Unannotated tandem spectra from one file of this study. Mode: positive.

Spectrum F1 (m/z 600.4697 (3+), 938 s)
<133.0860, 213>
<164.9301, 22>
<177.1121, 96>
<221.1387, 46>
<266.8795, 29>
<284.8891, 42>
<368.8296, 23>
<382.8705, 23>
<386.8375, 321>
<404.8483, 1000>
<415.2550, 386>
<502.8294, 31>
<600.4711, 134>
<1103.8073, 27>
<1162.6702, 28>
<1300.2928, 23>
<1766.4584, 26>

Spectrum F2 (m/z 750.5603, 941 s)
<59.0493, 22>
<88.1122, 1000>
<748.6447, 22>

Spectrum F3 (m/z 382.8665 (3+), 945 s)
<142.9480, 100>
<164.9301, 686>
<244.8961, 61>
<262.9067, 196>
<266.8783, 430>
<284.8889, 1000>
<346.8445, 28>
<364.8543, 53>
<382.8680, 29>

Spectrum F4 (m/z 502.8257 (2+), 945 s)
<88.1122, 259>
<164.9299, 259>
<262.9073, 42>
<264.2681, 22>
<266.8786, 202>
<284.8891, 580>
<306.8696, 97>
<368.8271, 241>
<386.8372, 1000>
<404.8477, 749>

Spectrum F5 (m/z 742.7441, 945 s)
<59.0495, 118>
<130.8478, 57>
<160.9319, 54>
<290.8481, 66>
<426.8332, 88>
<510.7657, 481>
<528.7763, 1000>
<546.7881, 605>
<678.8267, 66>

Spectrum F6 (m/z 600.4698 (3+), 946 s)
<133.0861, 198>
<177.1124, 144>
<221.1385, 28>
<266.8788, 31>
<284.8891, 93>
<329.0270, 20>
<386.8373, 270>
<404.8481, 1000>
<415.2539, 354>
<433.0660, 21>
<600.4734, 104>
<704.6828, 20>
<1222.1637, 25>
<1224.3252, 25>
<1275.7000, 26>

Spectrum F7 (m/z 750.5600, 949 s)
<59.0494, 20>
<88.1122, 1000>
<91.3668, 57>

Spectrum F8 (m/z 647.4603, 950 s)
<60.0152, 21>
<350.2509, 27>
<647.4593, 1000>

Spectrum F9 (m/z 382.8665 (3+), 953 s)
<142.9481, 79>
<164.9301, 587>
<244.8964, 60>
<262.9070, 193>
<266.8783, 409>
<284.8889, 1000>
<346.8451, 46>
<364.8544, 60>
<382.8651, 29>

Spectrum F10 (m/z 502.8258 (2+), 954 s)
<88.1122, 207>
<164.9299, 260>
<264.2696, 24>
<266.8780, 164>
<284.8892, 558>
<306.8703, 129>
<368.8266, 236>
<382.8657, 43>
<386.8372, 1000>
<404.8480, 692>

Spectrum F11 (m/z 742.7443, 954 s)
<59.0494, 48>
<87.9164, 45>
<247.1406, 49>
<426.8292, 87>
<510.7686, 471>
<528.7778, 1000>
<546.7892, 660>

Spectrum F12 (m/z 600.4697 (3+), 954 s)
<133.0857, 237>
<164.9299, 24>
<177.1119, 152>
<245.6236, 23>
<284.8875, 85>
<386.8380, 292>
<404.8475, 1000>
<415.2543, 445>
<430.8790, 28>
<464.6945, 30>
<600.4716, 123>

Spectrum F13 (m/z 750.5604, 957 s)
<88.1122, 1000>
<113.8398, 22>
<396.7562, 24>
<521.1268, 22>
<605.7850, 26>

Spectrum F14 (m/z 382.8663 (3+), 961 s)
<142.9483, 95>
<164.9301, 668>
<244.8961, 56>
<262.9070, 203>
<266.8784, 447>
<284.8889, 1000>
<346.8452, 48>
<364.8553, 65>
<382.8650, 21>

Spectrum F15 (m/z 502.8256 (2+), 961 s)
<88.1122, 284>
<164.9301, 278>
<266.8784, 230>
<284.8890, 614>
<288.8603, 44>
<306.8713, 139>
<368.8266, 289>
<382.8654, 48>
<386.8372, 1000>
<404.8479, 817>

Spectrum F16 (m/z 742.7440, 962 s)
<59.0497, 74>
<187.8247, 79>
<302.0924, 67>
<379.6590, 80>
<382.7851, 74>
<426.8294, 263>
<448.8061, 119>
<510.7684, 568>
<528.7778, 1000>
<546.7906, 692>
<693.3292, 67>

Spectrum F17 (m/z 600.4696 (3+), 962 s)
<133.0859, 244>
<177.1122, 112>
<202.1398, 22>
<230.6765, 22>
<266.8789, 28>
<284.8896, 53>
<371.2307, 26>
<386.8367, 328>
<404.8479, 1000>
<415.2538, 502>
<439.9573, 23>
<472.4352, 20>
<502.8209, 40>
<520.7090, 23>
<600.4694, 129>
<619.8870, 28>
<835.7285, 26>
<1009.8231, 28>

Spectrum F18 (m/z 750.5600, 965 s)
<88.1122, 1000>
<125.0994, 20>
<385.8310, 22>
<497.7669, 22>

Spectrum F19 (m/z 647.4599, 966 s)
<73.0620, 26>
<85.0304, 29>
<88.8745, 24>
<108.1261, 30>
<221.8813, 27>
<288.3252, 27>
<441.2877, 40>
<456.2841, 29>
<647.4592, 1000>

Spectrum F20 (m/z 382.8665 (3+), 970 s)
<142.9481, 93>
<164.9301, 703>
<244.8961, 73>
<262.9070, 159>
<266.8783, 430>
<284.8889, 1000>
<346.8439, 33>
<364.8553, 60>
<382.8657, 27>

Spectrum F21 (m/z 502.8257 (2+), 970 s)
<88.1122, 248>
<164.9298, 258>
<266.8781, 173>
<284.8890, 581>
<306.8716, 104>
<368.8262, 233>
<382.8677, 22>
<386.8373, 1000>
<404.8476, 772>

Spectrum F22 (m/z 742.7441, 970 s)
<59.0319, 48>
<168.8531, 70>
<318.6734, 79>
<326.8405, 62>
<384.8226, 63>
<426.8298, 141>
<470.9377, 60>
<510.7666, 370>
<527.4991, 66>
<528.7787, 1000>
<541.3103, 75>
<546.7880, 789>
<576.9326, 70>
<653.0047, 75>

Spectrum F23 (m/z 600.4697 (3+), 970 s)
<133.0857, 200>
<164.9299, 29>
<177.1120, 134>
<221.1384, 42>
<265.8687, 21>
<284.8882, 44>
<368.8230, 22>
<382.8665, 21>
<386.8367, 244>
<404.8478, 1000>
<415.2038, 35>
<415.2541, 397>
<600.4705, 112>
<614.7556, 24>
<621.3631, 24>

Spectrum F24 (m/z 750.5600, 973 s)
<59.0493, 29>
<88.1122, 1000>
<300.0645, 22>
<377.3557, 23>
<397.2131, 26>

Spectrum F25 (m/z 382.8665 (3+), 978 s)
<142.9479, 74>
<164.9300, 625>
<244.8960, 62>
<262.9068, 178>
<266.8783, 446>
<284.8888, 1000>
<346.8441, 42>
<364.8541, 61>
<382.8660, 27>

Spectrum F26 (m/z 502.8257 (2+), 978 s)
<88.1121, 251>
<91.3740, 25>
<164.9300, 258>
<266.8777, 171>
<284.8888, 561>
<306.8710, 147>
<368.8257, 203>
<382.8633, 22>
<386.8370, 1000>
<404.8477, 708>

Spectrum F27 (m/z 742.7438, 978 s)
<258.0647, 64>
<296.9356, 66>
<299.2773, 77>
<404.8616, 62>
<408.8209, 92>
<418.2544, 62>
<426.8298, 264>
<457.3734, 80>
<509.1832, 63>
<510.7681, 726>
<528.7775, 1000>
<546.7887, 765>

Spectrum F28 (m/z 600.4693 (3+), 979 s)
<133.0858, 273>
<164.9305, 28>
<177.1121, 184>
<221.1385, 25>
<222.9107, 24>
<278.7287, 22>
<284.8885, 61>
<382.8677, 32>
<386.8367, 359>
<404.8477, 1000>
<415.2531, 488>
<600.4717, 160>
<1113.5363, 34>

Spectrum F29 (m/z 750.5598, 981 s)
<88.1122, 1000>
<176.8837, 22>
<226.8625, 23>
<257.9311, 20>
<266.3278, 22>
<337.3796, 23>
<417.1381, 23>
<436.0754, 23>
<447.2340, 20>
<501.5796, 23>

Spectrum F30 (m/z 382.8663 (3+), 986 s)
<142.9482, 100>
<164.9301, 651>
<244.8960, 73>
<262.9069, 195>
<266.8783, 454>
<284.8889, 1000>
<346.8434, 43>
<364.8560, 44>
<382.8636, 28>

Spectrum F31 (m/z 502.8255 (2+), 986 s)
<88.1122, 277>
<91.3738, 57>
<164.9301, 245>
<262.9074, 22>
<266.8778, 216>
<284.8889, 577>
<306.8710, 169>
<368.8263, 254>
<382.8642, 22>
<386.8375, 1000>
<404.8481, 817>

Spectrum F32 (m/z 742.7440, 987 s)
<59.0496, 73>
<78.8768, 53>
<142.9474, 58>
<426.8292, 101>
<510.7676, 427>
<528.7781, 1000>
<546.7881, 565>
<719.8032, 65>

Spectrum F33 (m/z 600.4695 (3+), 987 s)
<133.0858, 251>
<165.9290, 21>
<177.1124, 104>
<217.3651, 22>
<221.1368, 31>
<272.1213, 23>
<279.2926, 22>
<284.8893, 52>
<327.1999, 31>
<371.2304, 28>
<382.8667, 32>
<386.8377, 359>
<404.8483, 1000>
<415.2538, 565>
<506.7189, 27>
<600.4664, 97>
<606.2484, 32>

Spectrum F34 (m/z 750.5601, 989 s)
<88.1122, 1000>
<275.2323, 23>
<684.0513, 22>

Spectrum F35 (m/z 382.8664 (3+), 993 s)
<142.9478, 79>
<164.9301, 719>
<244.8964, 62>
<262.9069, 181>
<266.8782, 449>
<284.8889, 1000>
<346.8455, 35>
<364.8546, 59>
<382.8656, 26>

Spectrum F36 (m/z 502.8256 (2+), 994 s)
<88.1121, 301>
<91.3669, 28>
<164.9300, 305>
<266.8787, 198>
<284.8888, 662>
<306.8726, 104>
<364.8579, 30>
<368.8266, 264>
<382.8646, 56>
<386.8373, 1000>
<404.8481, 820>
<404.9020, 28>

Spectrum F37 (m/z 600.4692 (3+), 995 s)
<133.0858, 251>
<164.9298, 29>
<177.1120, 135>
<221.1386, 40>
<284.8900, 46>
<297.0000, 23>
<309.1916, 25>
<368.8293, 25>
<371.2245, 27>
<382.8652, 25>
<386.8381, 245>
<404.8479, 1000>
<415.2549, 509>
<502.8240, 42>
<600.4706, 120>
<744.5105, 26>
<990.9943, 28>
<1006.2556, 28>
<1059.2052, 28>
<1111.4585, 32>
<1719.3998, 31>
<1722.0865, 34>

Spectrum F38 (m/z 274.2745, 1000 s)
<106.0871, 8>
<274.2741, 1000>

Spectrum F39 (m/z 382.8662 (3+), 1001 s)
<142.9484, 66>
<164.9301, 612>
<244.8960, 56>
<262.9070, 164>
<266.8783, 415>
<284.8889, 1000>
<346.8448, 34>
<364.8552, 43>
<382.8654, 24>

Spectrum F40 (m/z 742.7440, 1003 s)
<59.0494, 58>
<186.1362, 63>
<426.8309, 77>
<461.8866, 70>
<492.7600, 84>
<510.7675, 308>
<528.7803, 1000>
<546.7915, 679>
<612.6019, 74>

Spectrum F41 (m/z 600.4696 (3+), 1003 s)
<133.0860, 280>
<164.9303, 21>
<177.1119, 172>
<221.1383, 34>
<284.8894, 92>
<327.2033, 21>
<386.8381, 234>
<404.8478, 1000>
<415.2540, 511>
<447.3404, 26>
<450.1019, 25>
<460.0150, 23>
<466.8024, 27>
<600.4710, 129>

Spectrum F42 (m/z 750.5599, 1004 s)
<88.1122, 1000>
<708.4067, 21>

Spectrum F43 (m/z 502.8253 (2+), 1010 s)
<88.1122, 277>
<164.9299, 287>
<262.9073, 24>
<264.2697, 21>
<266.8773, 216>
<284.8887, 621>
<284.9187, 27>
<306.8712, 156>
<368.8250, 245>
<382.8661, 25>
<386.8369, 1000>
<404.8477, 825>

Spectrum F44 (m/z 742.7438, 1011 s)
<141.9088, 76>
<426.8297, 127>
<488.7913, 84>
<510.7653, 406>
<516.8302, 75>
<528.7770, 1000>
<546.7899, 636>

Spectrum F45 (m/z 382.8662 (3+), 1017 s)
<142.9483, 93>
<164.9301, 646>
<244.8958, 64>
<262.9066, 173>
<266.8783, 444>
<284.8889, 1000>
<346.8434, 32>
<364.8546, 58>
<382.8660, 25>

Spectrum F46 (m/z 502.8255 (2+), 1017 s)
<88.1121, 249>
<91.3743, 24>
<164.9301, 277>
<262.9060, 25>
<264.2674, 47>
<266.8780, 172>
<284.8886, 573>
<288.8586, 23>
<306.8694, 115>
<368.8268, 223>
<382.8660, 20>
<386.8371, 1000>
<404.8479, 750>

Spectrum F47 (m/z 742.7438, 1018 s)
<58.0041, 50>
<59.0497, 112>
<62.0344, 48>
<74.0207, 48>
<96.1153, 51>
<238.2965, 65>
<426.8315, 233>
<510.7686, 510>
<528.7794, 1000>
<546.7889, 602>

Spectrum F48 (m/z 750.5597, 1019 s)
<88.1122, 1000>
<340.2391, 22>

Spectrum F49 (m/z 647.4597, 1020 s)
<187.2262, 32>
<309.9023, 35>
<522.2646, 35>
<647.4594, 1000>

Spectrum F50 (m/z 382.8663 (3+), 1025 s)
<142.9482, 92>
<164.9301, 636>
<244.8963, 58>
<262.9070, 180>
<266.8784, 419>
<284.8889, 1000>
<346.8443, 35>
<364.8565, 61>
<382.8659, 21>

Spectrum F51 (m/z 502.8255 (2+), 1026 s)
<88.1122, 241>
<164.9296, 235>
<266.8787, 163>
<284.8888, 578>
<306.8712, 115>
<368.8259, 249>
<386.8370, 1000>
<404.8477, 767>

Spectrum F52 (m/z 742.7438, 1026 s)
<59.0497, 66>
<172.1094, 62>
<193.0091, 58>
<260.2010, 60>
<364.1724, 61>
<408.8198, 92>
<426.8300, 73>
<448.8105, 75>
<510.7694, 462>
<528.7761, 1000>
<546.7893, 641>

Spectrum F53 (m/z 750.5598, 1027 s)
<88.1122, 1000>

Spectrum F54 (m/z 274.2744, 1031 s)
<82.9807, 6>
<274.2742, 1000>

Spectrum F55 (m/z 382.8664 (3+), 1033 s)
<142.9481, 76>
<164.9301, 625>
<244.8962, 59>
<262.9070, 188>
<266.8782, 371>
<284.8889, 1000>
<346.8459, 46>
<364.8560, 44>
<382.8644, 21>

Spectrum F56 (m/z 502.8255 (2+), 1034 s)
<88.1122, 249>
<164.9300, 264>
<266.8782, 207>
<284.8890, 585>
<306.8712, 129>
<368.8278, 204>
<386.8371, 1000>
<404.8479, 755>

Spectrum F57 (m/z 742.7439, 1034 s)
<73.0507, 49>
<154.1643, 55>
<180.1999, 65>
<426.8272, 80>
<432.0747, 61>
<477.2431, 51>
<500.6866, 59>
<510.7677, 380>
<528.7778, 1000>
<546.7853, 631>

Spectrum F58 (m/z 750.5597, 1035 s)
<88.1122, 1000>
<113.9329, 20>
<294.8152, 20>

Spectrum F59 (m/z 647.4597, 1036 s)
<82.8700, 24>
<133.0669, 29>
<133.0768, 32>
<441.2908, 37>
<458.2299, 33>
<470.5452, 37>
<590.2392, 37>
<647.4589, 1000>

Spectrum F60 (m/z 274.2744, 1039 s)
<62.0757, 6>
<274.2741, 1000>

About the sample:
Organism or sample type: Homo sapiens
Acquired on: Thermo Q Exactive Orbitrap
Sample: extract: butanol-methanol (1:1); strain: LNCaP AI; method: positive polarity, reversed-phase C18; material: LNCaP AI cells; chromatography: Reversed phase; Acquity CSH C18 (100 x 2.1mm, 1.7um)
Project: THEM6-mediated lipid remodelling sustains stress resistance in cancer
